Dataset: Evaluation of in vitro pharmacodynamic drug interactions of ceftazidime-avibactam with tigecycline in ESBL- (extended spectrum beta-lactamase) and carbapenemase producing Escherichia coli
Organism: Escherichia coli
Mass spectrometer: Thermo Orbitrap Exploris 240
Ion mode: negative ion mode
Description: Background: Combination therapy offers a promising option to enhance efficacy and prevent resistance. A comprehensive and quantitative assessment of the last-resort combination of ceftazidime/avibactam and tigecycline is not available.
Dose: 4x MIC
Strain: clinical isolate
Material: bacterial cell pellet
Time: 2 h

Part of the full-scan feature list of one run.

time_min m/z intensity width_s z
7.55 222.9682 1.2e5 17 -
7.55 154.0607 9.1e4 9 -
7.55 276.0571 9.0e4 7 -
7.55 308.0713 8.4e4 8 -
7.56 130.8894 1.4e6 4 -
7.56 166.9840 1.6e5 20 -
7.56 142.9731 7.2e4 15 -
7.57 61.0182 1.3e6 2 -
7.57 89.0245 8.4e5 9 -
7.57 257.9250 1.9e5 12 -
7.57 268.9016 1.1e5 14 -
7.58 166.8357 6.1e5 8 -
7.59 187.0978 1.0e5 11 -
7.61 128.8923 2.0e6 4 -
7.61 117.0195 9.4e5 9 -
7.61 232.9249 5.8e5 16 -
7.61 173.8315 4.1e5 5 -
7.61 364.8899 1.1e5 7 -
7.61 292.9462 9.4e4 12 -
7.62 157.9085 1.4e6 3 -
7.62 89.0245 9.8e5 3 -
7.62 116.0355 1.1e5 11 -
7.62 88.0041 9.8e4 10 -
7.63 130.8894 2.0e6 10 -
7.63 156.0435 6.5e5 2 -
7.63 171.8344 4.5e5 3 -
7.64 286.9122 6.7e5 19 -
7.64 224.0406 3.7e5 4 -
7.64 288.9092 3.1e5 19 -
7.64 302.0179 1.1e5 4 -
7.64 223.0443 9.3e4 4 -
7.65 89.0245 1.0e6 10 -
7.66 159.9057 7.1e5 3 -
7.67 156.0436 2.0e6 5 1
7.67 167.8347 1.3e6 10 -
7.67 173.8315 8.0e5 3 -
7.67 116.9727 1.5e5 21 -
7.67 249.1265 1.4e5 4 -
7.67 157.0258 7.8e4 5 -
7.68 255.8224 1.5e6 8 -
7.68 134.8949 1.3e6 13 -
7.68 158.8470 4.0e5 14 -
7.68 146.0462 2.5e5 6 -
7.68 219.8456 2.3e5 8 -
7.68 180.0880 2.2e5 5 -
7.68 221.8427 1.8e5 8 -
7.68 203.0233 1.7e5 9 -
7.68 217.0200 1.3e5 13 -
7.68 189.8617 1.3e5 8 -
7.68 256.8222 1.0e5 6 -
7.68 297.8695 9.4e4 4 -
7.68 202.0292 7.9e4 9 -
7.69 257.8195 1.5e6 8 -
7.69 132.8681 9.2e5 9 -
7.69 259.8164 4.5e5 8 -
7.69 261.8927 1.5e5 6 -
7.69 258.8192 1.1e5 8 -
7.69 234.9761 1.0e5 11 -
7.69 263.8897 8.4e4 4 -
7.69 299.8664 8.2e4 6 -
7.70 61.0182 1.9e6 5 -
7.70 156.9912 2.7e5 9 -
7.70 253.8271 7.8e4 8 -
7.71 166.8369 6.2e5 9 -
7.71 186.9250 3.5e5 6 -
7.71 206.9747 1.3e5 7 -
7.71 123.9023 1.2e5 11 -
7.71 127.0015 7.6e4 6 -
7.72 61.0182 1.8e6 16 -
7.72 159.9057 1.1e6 6 1
7.72 141.0172 9.8e5 7 1
7.72 166.8352 9.5e5 9 -
7.72 217.0033 5.8e5 10 1
7.72 168.8326 4.2e5 12 -
7.72 194.9061 2.8e5 10 -
7.72 235.9739 1.8e5 9 -
7.72 202.0266 1.4e5 11 1
7.72 240.9700 1.2e5 9 -
7.72 168.8397 1.1e5 6 -
7.72 191.8589 8.2e4 6 -
7.74 179.9558 2.0e5 9 1
7.74 175.0014 7.3e4 7 -
7.75 134.8949 1.1e6 5 -
7.77 128.8924 2.0e6 9 -
7.77 300.9684 1.7e5 6 -
7.77 172.8426 1.3e5 11 -
7.78 154.9340 2.2e5 30 -
7.78 133.0523 1.7e5 4 -
7.78 278.9753 1.4e5 6 -
7.78 174.8397 1.2e5 13 -
7.79 141.0172 7.0e5 3 -
7.79 313.9087 1.2e5 6 -
7.80 117.0195 1.1e6 2 -
7.80 128.0356 1.1e6 4 -
7.82 60.0174 1.4e6 3 -
7.82 197.9582 1.8e5 16 -
7.83 112.9858 2.9e5 6 -
7.85 142.9732 8.8e4 9 -
7.86 145.0509 3.6e5 9 -
7.86 159.0666 2.1e5 9 -
7.86 70.9462 1.5e5 9 -
7.87 131.0352 3.7e5 9 1
7.87 133.0523 3.1e5 8 -
7.87 215.1291 1.2e5 9 -
7.87 201.1135 1.2e5 10 -
7.88 112.9858 4.3e5 12 -
7.88 187.0979 3.9e5 10 1
7.89 73.0296 5.8e5 6 -
7.89 116.0355 3.3e5 12 1
7.89 173.0821 3.2e5 10 1
7.89 72.9432 1.2e5 11 -
7.89 105.0195 1.1e5 10 -
7.89 121.0330 1.0e5 7 -
7.89 112.9995 1.0e5 11 -
7.90 128.0355 1.6e6 6 1
7.90 198.9546 7.0e5 14 -
7.90 98.0249 1.2e5 19 -
7.90 135.0761 1.1e5 34 -
7.90 151.0264 7.4e4 13 -
7.91 142.0512 1.2e5 12 -
7.91 99.0089 9.9e4 9 -
7.91 251.9454 7.1e4 16 -
7.92 60.0173 1.4e6 7 -
7.92 102.0198 1.1e5 11 -
7.92 254.9389 1.1e5 15 -
7.92 162.9827 9.3e4 13 -
7.92 199.9542 8.2e4 15 -
7.93 75.0089 5.4e5 18 -
7.93 258.9213 3.8e5 14 -
7.93 329.9231 1.7e5 7 -
7.93 257.9250 1.2e5 13 -
7.94 330.9193 7.1e5 7 1
7.94 276.9319 3.4e5 14 -
7.94 252.9419 2.5e5 16 -
7.94 88.0041 2.0e5 13 -
7.94 119.0352 8.1e4 65 -
7.94 259.9210 7.9e4 13 -
7.95 60.0173 2.0e6 4 -
7.95 336.8989 1.1e5 6 -
7.95 234.9313 9.7e4 17 -
7.95 275.9356 9.1e4 13 -
7.95 186.1138 8.4e4 18 -
7.96 130.8895 2.1e6 12 -
7.96 128.8924 1.7e6 10 -
7.96 159.9057 1.1e6 5 1
7.96 92.9281 1.1e6 15 -
7.96 166.8352 8.2e5 6 -
7.96 312.9087 5.2e5 7 -
7.96 171.8344 4.1e5 4 -
7.96 173.8315 3.5e5 4 -
7.96 276.9781 3.3e5 6 1
7.96 164.8380 3.1e5 6 -
7.96 250.9819 2.4e5 6 -
7.96 314.9057 2.3e5 6 -
7.96 300.9683 1.9e5 5 -
7.96 311.9124 1.3e5 7 -
7.96 147.0680 9.4e4 17 -
7.96 158.9394 8.8e4 9 -
7.96 252.9788 8.1e4 5 -
7.96 90.0190 7.8e4 14 -
7.96 275.9818 7.7e4 7 -
7.97 208.9349 1.4e6 6 -
7.97 134.8949 1.3e6 6 -
7.97 210.9319 5.8e5 6 -
7.97 159.8455 3.1e5 6 -
7.97 286.9123 3.0e5 6 -
7.97 269.2125 2.6e5 76 1
7.97 209.9345 1.6e5 5 -
7.97 146.0462 1.6e5 7 -
7.97 288.9093 1.3e5 6 -
7.97 215.0331 1.0e5 8 -
7.97 169.8317 9.9e4 4 -
7.97 185.0506 7.7e4 8 -
7.99 167.8347 9.1e5 6 -
7.99 136.8919 4.2e5 5 -
7.99 194.9061 3.7e5 4 -
7.99 192.9589 1.8e5 9 -
7.99 179.9558 1.8e5 4 -
7.99 187.0726 1.0e5 4 -
7.99 181.9531 9.3e4 3 -
7.99 191.8583 8.2e4 3 -
7.99 183.9272 7.4e4 3 -
8.00 164.8364 1.7e6 7 -
8.00 134.8949 1.3e6 2 -
8.00 132.8681 1.1e6 6 -
8.00 174.8274 9.1e5 4 1
8.00 170.0921 5.8e5 43 -
8.00 186.9249 5.3e5 3 -
8.00 219.8455 3.2e5 3 -
8.00 176.9813 2.2e5 45 1
8.00 258.8192 1.5e5 3 -
8.00 206.9748 1.5e5 4 -
8.00 135.8950 1.3e5 7 -
8.00 119.9472 1.2e5 4 -
8.00 210.9464 9.7e4 3 -
8.00 178.8233 9.2e4 4 -
8.00 180.8599 8.5e4 4 -
8.00 195.9061 7.8e4 4 -
8.00 300.7491 7.8e4 4 -
8.00 185.1186 7.7e4 6 -
